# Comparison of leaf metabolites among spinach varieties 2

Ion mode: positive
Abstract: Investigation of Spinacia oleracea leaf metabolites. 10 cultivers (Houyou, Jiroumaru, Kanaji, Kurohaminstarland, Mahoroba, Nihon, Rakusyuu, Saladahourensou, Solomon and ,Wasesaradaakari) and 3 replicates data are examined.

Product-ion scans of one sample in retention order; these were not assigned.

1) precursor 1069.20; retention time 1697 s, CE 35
Intense, > 30 %: 997.37, 948.69, 801.39
Moderate, 5–30 %: 951.84

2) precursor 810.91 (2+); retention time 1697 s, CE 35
Intense, > 30 %: 737.05, 736.33, 680.07
Moderate, 5–30 %: 1222.74, 1221.61, 1165.59, 1164.51, 1065.42, 994.45, 793.56, 789.10, 788.17, 727.69, 722.71, 680.89, 666.07
Faint, ≤ 5 %: 1166.83, 1066.56, 1018.34, 995.51, 802.16, 801.50, 792.83, 763.76, 714.65, 667.01, 555.41, 538.24, 456.28, 421.24, 308.31

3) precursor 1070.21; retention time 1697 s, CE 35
Intense, > 30 %: 883.86, 860.49, 732.96, 681.21, 632.74, 552.58

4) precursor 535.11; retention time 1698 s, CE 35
Intense, > 30 %: 359.16

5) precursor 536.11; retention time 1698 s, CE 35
Intense, > 30 %: 360.11, 359.13

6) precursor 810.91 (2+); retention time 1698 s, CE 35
Intense, > 30 %: 1164.53, 737.06, 736.37, 680.09
Moderate, 5–30 %: 1222.54, 1221.58, 1165.58, 1066.45, 1065.46, 994.51, 801.64, 793.94, 793.18, 788.62, 787.90, 727.78, 722.65, 680.94, 666.05
Faint, ≤ 5 %: 1358.60, 1166.61, 1136.44, 764.06, 728.78, 723.54, 666.91, 626.11, 609.30, 538.41, 456.27, 439.18, 308.22

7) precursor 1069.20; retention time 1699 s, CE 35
Intense, > 30 %: 1040.50, 1037.15, 1025.83

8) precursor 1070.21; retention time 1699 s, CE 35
Intense, > 30 %: 1010.42, 997.61, 940.93, 784.56

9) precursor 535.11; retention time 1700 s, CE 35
Intense, > 30 %: 359.18

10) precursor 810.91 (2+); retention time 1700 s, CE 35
Intense, > 30 %: 1164.53, 788.14, 737.03, 736.37, 680.11
Moderate, 5–30 %: 1222.69, 1221.55, 1165.62, 1066.60, 1065.48, 994.50, 801.69, 793.68, 792.85, 727.95, 722.61, 681.01, 666.11, 308.26
Faint, ≤ 5 %: 1358.71, 1166.71, 1136.63, 995.53, 788.98, 723.42, 671.34, 667.03, 626.44, 617.26, 609.33, 555.38, 538.32, 456.24, 439.10

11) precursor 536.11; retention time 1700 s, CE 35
Intense, > 30 %: 360.12, 359.14

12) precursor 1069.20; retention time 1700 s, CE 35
Intense, > 30 %: 997.60, 952.08, 889.22, 866.10, 859.74, 826.97
